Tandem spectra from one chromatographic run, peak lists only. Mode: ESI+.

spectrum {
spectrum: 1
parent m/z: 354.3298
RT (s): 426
m/e | INTENSITY
113.0796 | 96
147.0876 | 67
170.1519 | 61
193.1536 | 98
283.2372 | 71
298.1425 | 73
313.2892 | 100
331.2812 | 77
331.3110 | 92
332.3034 | 52
}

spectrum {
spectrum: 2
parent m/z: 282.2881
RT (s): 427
m/e | INTENSITY
95.0699 | 43
95.0853 | 48
114.0927 | 48
153.1570 | 47
204.0000 | 42
242.1411 | 36
247.2476 | 52
248.2433 | 41
265.2516 | 100
266.2559 | 65
}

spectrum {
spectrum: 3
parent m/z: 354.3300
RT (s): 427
m/e | INTENSITY
83.0237 | 26
101.0689 | 20
113.0838 | 24
117.0753 | 32
195.0503 | 21
267.0830 | 23
313.2744 | 26
313.3031 | 26
331.3037 | 100
332.2912 | 21
}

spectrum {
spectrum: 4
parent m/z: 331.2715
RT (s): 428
m/e | INTENSITY
78.0050 | 67
81.0687 | 66
95.0201 | 62
123.1150 | 67
161.1311 | 68
175.1458 | 100
203.1780 | 89
215.9944 | 83
236.1427 | 71
329.1551 | 62
}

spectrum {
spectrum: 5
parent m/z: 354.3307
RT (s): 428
m/e | INTENSITY
95.0885 | 20
139.1099 | 22
147.0799 | 15
184.8845 | 17
261.2173 | 17
313.2906 | 38
331.3018 | 100
332.2887 | 14
332.3130 | 22
333.3282 | 26
}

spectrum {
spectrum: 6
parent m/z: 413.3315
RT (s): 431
m/e | INTENSITY
151.0797 | 29
166.9823 | 32
237.0733 | 31
267.1151 | 25
275.2167 | 25
295.1985 | 30
311.8762 | 29
364.1680 | 30
411.1884 | 29
413.3309 | 100
}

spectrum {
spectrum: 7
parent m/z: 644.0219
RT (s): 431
m/e | INTENSITY
193.0750 | 86
255.1119 | 61
261.9702 | 64
283.1227 | 73
352.1779 | 64
444.7910 | 70
445.7376 | 100
466.9813 | 80
472.3503 | 86
488.9548 | 84
}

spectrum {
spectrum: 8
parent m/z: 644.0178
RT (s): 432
m/e | INTENSITY
219.0067 | 12
237.9870 | 12
285.1447 | 9
305.2424 | 10
354.9479 | 13
363.2260 | 13
375.0703 | 11
479.2304 | 11
503.8775 | 10
644.0137 | 100
}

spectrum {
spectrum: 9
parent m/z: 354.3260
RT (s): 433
m/e | INTENSITY
111.1183 | 21
187.0073 | 22
283.2511 | 17
313.2986 | 46
313.3247 | 21
314.3000 | 30
319.1061 | 22
325.0430 | 18
331.2986 | 100
332.3004 | 69
}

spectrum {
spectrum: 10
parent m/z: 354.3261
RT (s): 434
m/e | INTENSITY
101.0423 | 30
103.0581 | 33
111.1198 | 25
147.0842 | 34
249.9118 | 22
313.3011 | 46
313.3271 | 23
330.7726 | 22
331.2989 | 100
332.3076 | 43
}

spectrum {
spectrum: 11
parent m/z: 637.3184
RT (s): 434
m/e | INTENSITY
133.0956 | 28
256.0630 | 20
294.9673 | 22
313.2013 | 17
361.2351 | 22
393.0950 | 25
394.0877 | 28
406.2447 | 17
581.2333 | 100
582.2475 | 35
}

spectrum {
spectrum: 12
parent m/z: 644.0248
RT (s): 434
m/e | INTENSITY
172.0516 | 59
244.8457 | 42
265.1397 | 64
336.1588 | 58
479.7969 | 60
504.8539 | 66
532.3357 | 29
587.5340 | 41
642.2421 | 100
}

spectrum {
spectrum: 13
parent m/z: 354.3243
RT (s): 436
m/e | INTENSITY
82.9463 | 22
111.1258 | 22
146.0981 | 22
147.0794 | 24
215.1687 | 23
293.1043 | 25
313.2779 | 21
314.2874 | 36
331.3033 | 100
332.3016 | 49
}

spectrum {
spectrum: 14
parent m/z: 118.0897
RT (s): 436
m/e | INTENSITY
118.0859 | 100
118.3816 | 3
}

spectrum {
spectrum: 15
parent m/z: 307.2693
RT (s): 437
m/e | INTENSITY
83.0881 | 69
138.9189 | 52
165.1635 | 70
168.0439 | 50
175.1445 | 59
185.1633 | 48
195.1438 | 64
211.1750 | 62
249.1920 | 44
305.2491 | 100
}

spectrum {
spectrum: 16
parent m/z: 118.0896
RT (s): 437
m/e | INTENSITY
99.9860 | 13
118.0874 | 100
}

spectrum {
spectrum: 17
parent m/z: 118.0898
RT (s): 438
m/e | INTENSITY
107.5600 | 12
112.9786 | 10
118.0862 | 100
}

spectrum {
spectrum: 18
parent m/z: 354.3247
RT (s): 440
m/e | INTENSITY
77.0046 | 15
99.0641 | 19
117.0745 | 20
141.0921 | 11
181.8734 | 14
229.2263 | 12
331.3025 | 100
332.2997 | 20
349.3062 | 18
354.3224 | 77
}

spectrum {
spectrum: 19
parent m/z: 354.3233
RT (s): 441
m/e | INTENSITY
75.0279 | 16
121.1072 | 19
127.0973 | 14
137.0602 | 15
167.1786 | 15
181.1927 | 15
313.3023 | 44
331.2997 | 85
332.3137 | 27
354.3198 | 100
}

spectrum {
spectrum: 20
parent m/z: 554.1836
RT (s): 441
m/e | INTENSITY
223.0688 | 16
225.0477 | 21
281.0542 | 14
293.0891 | 12
355.0701 | 23
371.0931 | 100
371.1543 | 13
372.1049 | 28
373.0985 | 34
551.6310 | 12
}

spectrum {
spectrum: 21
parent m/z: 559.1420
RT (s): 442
m/e | INTENSITY
116.9338 | 68
203.0484 | 95
227.0362 | 63
277.2058 | 58
281.0455 | 54
286.0052 | 48
302.0665 | 63
356.0931 | 50
357.0805 | 54
373.0912 | 100
}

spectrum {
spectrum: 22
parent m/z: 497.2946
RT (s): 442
m/e | INTENSITY
235.0594 | 25
253.0459 | 55
277.2140 | 41
313.2677 | 20
363.1603 | 42
441.2044 | 100
442.1910 | 26
442.2259 | 31
479.4578 | 23
494.3046 | 33
}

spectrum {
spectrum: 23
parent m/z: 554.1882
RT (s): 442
m/e | INTENSITY
223.0692 | 45
225.0640 | 21
266.0566 | 17
266.9987 | 32
281.0502 | 56
286.0083 | 17
355.0741 | 19
371.0992 | 100
372.1036 | 49
373.0913 | 19
}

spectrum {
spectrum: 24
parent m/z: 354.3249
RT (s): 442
m/e | INTENSITY
99.0674 | 14
131.0925 | 13
221.1073 | 11
262.0902 | 15
303.2715 | 19
313.2129 | 17
313.2899 | 16
331.1718 | 14
331.3028 | 100
332.2982 | 22
}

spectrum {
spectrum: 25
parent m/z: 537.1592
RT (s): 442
m/e | INTENSITY
143.0468 | 35
251.0556 | 45
307.1063 | 92
355.0681 | 52
363.1769 | 96
371.1205 | 39
419.2231 | 38
475.2934 | 85
476.3150 | 63
497.2762 | 100
}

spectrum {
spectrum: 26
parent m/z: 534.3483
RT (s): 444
m/e | INTENSITY
251.0450 | 42
252.0416 | 14
307.1115 | 63
363.1745 | 100
364.1853 | 30
419.2271 | 20
420.2296 | 17
475.3082 | 66
476.2912 | 26
497.2574 | 15
}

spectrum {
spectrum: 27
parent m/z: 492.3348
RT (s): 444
m/e | INTENSITY
152.0126 | 12
177.0099 | 15
251.0489 | 39
307.1067 | 50
308.1195 | 11
363.1738 | 83
419.2362 | 35
420.2380 | 12
475.2855 | 100
476.3033 | 27
}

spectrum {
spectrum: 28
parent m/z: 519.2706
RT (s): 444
m/e | INTENSITY
225.0630 | 100
301.1942 | 85
306.8840 | 60
307.8834 | 83
405.1161 | 57
433.2676 | 57
459.3544 | 72
475.3171 | 77
512.0976 | 68
516.3745 | 64
}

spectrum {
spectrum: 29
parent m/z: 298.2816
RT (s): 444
m/e | INTENSITY
89.0692 | 8
123.1146 | 7
159.1266 | 6
239.2318 | 19
239.2496 | 39
240.2472 | 15
257.2490 | 100
258.2534 | 52
275.2564 | 23
276.2699 | 7
}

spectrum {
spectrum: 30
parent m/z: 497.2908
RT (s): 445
m/e | INTENSITY
104.1113 | 68
184.0757 | 39
229.0499 | 47
273.9453 | 44
281.8982 | 31
363.1827 | 25
441.2163 | 100
442.2248 | 41
481.3289 | 32
483.2917 | 21
}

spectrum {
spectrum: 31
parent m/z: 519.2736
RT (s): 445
m/e | INTENSITY
104.1026 | 30
251.1326 | 100
283.9061 | 58
333.2644 | 45
363.2745 | 30
411.2742 | 25
462.2232 | 56
517.3568 | 42
517.4034 | 25
}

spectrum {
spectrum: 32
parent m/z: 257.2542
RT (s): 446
m/e | INTENSITY
103.0717 | 92
111.1181 | 82
139.9908 | 69
141.9812 | 100
156.8939 | 71
167.1534 | 82
177.1711 | 99
210.8922 | 77
215.8833 | 63
233.9335 | 78
}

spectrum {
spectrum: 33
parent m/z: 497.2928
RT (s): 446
m/e | INTENSITY
195.9706 | 55
210.1212 | 47
213.9644 | 52
239.0871 | 34
379.2325 | 55
381.2653 | 38
409.2310 | 57
439.1491 | 57
441.1990 | 51
442.2120 | 100
}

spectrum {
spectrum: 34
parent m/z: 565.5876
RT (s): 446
m/e | INTENSITY
211.0481 | 22
281.2969 | 23
282.2799 | 100
299.3112 | 40
300.2992 | 18
310.2628 | 24
310.3123 | 84
311.3159 | 39
324.1452 | 19
327.3294 | 18
}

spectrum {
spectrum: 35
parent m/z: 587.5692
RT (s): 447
m/e | INTENSITY
140.0631 | 74
141.0914 | 79
271.0080 | 100
284.8129 | 77
297.1347 | 74
357.1395 | 90
358.7821 | 100
395.1687 | 81
541.5404 | 96
569.5235 | 91
}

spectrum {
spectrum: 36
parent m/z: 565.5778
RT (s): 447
m/e | INTENSITY
281.3013 | 17
282.2916 | 27
309.3247 | 9
310.3113 | 51
311.3133 | 16
327.3222 | 14
328.3409 | 11
384.7592 | 9
400.9524 | 9
565.5702 | 100
}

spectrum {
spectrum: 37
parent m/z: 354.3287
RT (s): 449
m/e | INTENSITY
98.0471 | 24
126.0877 | 22
127.0975 | 32
172.1270 | 23
283.2258 | 26
296.1434 | 22
299.1004 | 21
331.3107 | 100
332.3200 | 30
354.3243 | 61
}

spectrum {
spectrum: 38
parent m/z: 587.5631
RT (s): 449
m/e | INTENSITY
85.1029 | 100
196.1052 | 86
211.1485 | 89
212.8993 | 55
219.0818 | 62
237.9833 | 71
298.0632 | 56
441.2192 | 47
566.3349 | 53
586.0458 | 81
}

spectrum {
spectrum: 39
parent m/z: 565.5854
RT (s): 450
m/e | INTENSITY
157.1588 | 11
281.2946 | 11
282.2782 | 49
299.3050 | 30
309.3380 | 13
310.3086 | 100
311.3152 | 22
323.0219 | 13
328.3415 | 12
420.1176 | 14
}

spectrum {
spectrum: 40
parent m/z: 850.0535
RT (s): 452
m/e | INTENSITY
236.9586 | 18
281.0855 | 16
431.9389 | 15
588.5384 | 15
675.9811 | 16
676.9759 | 20
807.9793 | 76
808.0132 | 100
808.9955 | 24
850.0654 | 72
}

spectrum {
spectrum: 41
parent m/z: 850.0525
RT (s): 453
m/e | INTENSITY
227.9370 | 16
248.9188 | 17
284.8111 | 19
420.7857 | 21
488.3075 | 15
565.5702 | 21
675.9771 | 30
808.0074 | 100
808.9996 | 53
850.0450 | 79
}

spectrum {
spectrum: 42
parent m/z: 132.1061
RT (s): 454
m/e | INTENSITY
86.1003 | 44
89.0023 | 13
112.0180 | 13
115.9660 | 10
132.1024 | 100
}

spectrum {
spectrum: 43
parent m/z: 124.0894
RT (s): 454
m/e | INTENSITY
100.0492 | 10
124.0890 | 100
}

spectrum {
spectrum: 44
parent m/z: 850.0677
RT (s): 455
m/e | INTENSITY
324.9294 | 15
419.7173 | 12
465.1218 | 10
506.1163 | 10
561.9943 | 11
570.0237 | 13
587.5574 | 10
675.9487 | 15
807.9959 | 100
809.0131 | 10
}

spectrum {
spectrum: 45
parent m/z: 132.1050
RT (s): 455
m/e | INTENSITY
86.0851 | 9
86.1027 | 40
87.9075 | 4
101.0154 | 7
132.1035 | 100
}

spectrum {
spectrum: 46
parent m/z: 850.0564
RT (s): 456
m/e | INTENSITY
223.1002 | 14
226.1176 | 15
232.9242 | 17
383.9367 | 13
482.9866 | 14
807.9990 | 100
808.2535 | 13
809.0181 | 14
847.5707 | 13
850.0517 | 31
}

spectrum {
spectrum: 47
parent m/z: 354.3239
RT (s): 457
m/e | INTENSITY
76.0236 | 7
93.0381 | 8
246.2307 | 8
249.1848 | 7
259.2054 | 10
313.2969 | 12
331.3032 | 100
332.3071 | 19
349.3105 | 7
354.3199 | 49
}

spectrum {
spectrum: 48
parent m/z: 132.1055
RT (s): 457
m/e | INTENSITY
86.0978 | 100
113.9671 | 29
115.9629 | 12
}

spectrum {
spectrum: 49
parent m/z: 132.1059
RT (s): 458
m/e | INTENSITY
86.0991 | 100
100.0242 | 35
111.0263 | 35
}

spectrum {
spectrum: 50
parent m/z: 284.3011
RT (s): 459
m/e | INTENSITY
267.8007 | 9
284.2971 | 100
}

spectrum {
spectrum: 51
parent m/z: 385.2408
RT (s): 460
m/e | INTENSITY
123.0490 | 43
128.9563 | 33
143.0104 | 29
191.0306 | 35
215.9975 | 39
233.0296 | 37
287.1648 | 29
338.3439 | 100
366.3395 | 37
383.3221 | 31
}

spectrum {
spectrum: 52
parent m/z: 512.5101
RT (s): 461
m/e | INTENSITY
191.1172 | 32
265.1157 | 31
274.2700 | 50
283.2684 | 100
285.0460 | 52
386.7392 | 43
392.8271 | 34
421.9223 | 27
426.9037 | 37
493.2874 | 37
}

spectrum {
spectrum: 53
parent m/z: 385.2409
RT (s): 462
m/e | INTENSITY
123.0845 | 11
132.1025 | 26
137.0551 | 23
199.0660 | 17
256.9567 | 15
286.0470 | 26
365.2360 | 20
383.1691 | 50
385.2414 | 100
}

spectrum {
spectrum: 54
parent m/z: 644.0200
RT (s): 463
m/e | INTENSITY
175.0998 | 82
181.0837 | 89
315.9334 | 58
323.3643 | 59
369.1863 | 53
380.9106 | 58
391.3065 | 100
392.3111 | 54
587.5610 | 70
606.2135 | 61
}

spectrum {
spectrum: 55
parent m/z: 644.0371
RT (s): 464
m/e | INTENSITY
80.9480 | 66
137.0031 | 74
176.9989 | 73
267.1302 | 61
283.2747 | 64
311.1573 | 100
383.8721 | 95
466.8106 | 89
498.8769 | 64
605.3613 | 62
}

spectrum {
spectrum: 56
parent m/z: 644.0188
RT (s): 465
m/e | INTENSITY
153.0053 | 37
179.1042 | 43
311.1647 | 42
331.2249 | 35
337.1043 | 33
476.4111 | 35
562.6274 | 37
581.1599 | 35
587.5533 | 54
644.0120 | 100
}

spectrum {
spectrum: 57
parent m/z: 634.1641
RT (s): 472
m/e | INTENSITY
223.0719 | 11
224.0715 | 10
227.0515 | 8
254.1447 | 8
284.0574 | 9
356.0605 | 8
375.1187 | 9
444.2546 | 12
631.3947 | 9
634.1559 | 100
}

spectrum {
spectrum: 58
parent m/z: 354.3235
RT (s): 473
m/e | INTENSITY
95.0150 | 10
113.0788 | 8
128.0933 | 8
148.0812 | 8
159.1118 | 9
215.9984 | 16
235.0929 | 8
313.2916 | 48
331.3047 | 100
332.3042 | 18
}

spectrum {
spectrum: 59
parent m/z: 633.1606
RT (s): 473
m/e | INTENSITY
223.0583 | 20
268.9988 | 12
294.9787 | 15
372.0930 | 18
512.7334 | 13
585.2397 | 15
587.3139 | 12
609.4855 | 16
625.6938 | 13
633.1564 | 100
}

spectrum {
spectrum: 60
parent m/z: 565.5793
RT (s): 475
m/e | INTENSITY
281.2970 | 21
282.2781 | 100
283.2785 | 18
299.3065 | 25
309.3265 | 17
310.3138 | 61
312.3171 | 22
327.3547 | 14
563.3208 | 16
563.3568 | 14
}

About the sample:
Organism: Homo sapiens
MS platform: maXis
Study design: Cultures of human cells and their media were analysed by LC-MS on a maXis instrument.
Preparation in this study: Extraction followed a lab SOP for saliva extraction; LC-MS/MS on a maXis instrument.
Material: cell culture
Method: maXis
Study: Human cell cultures
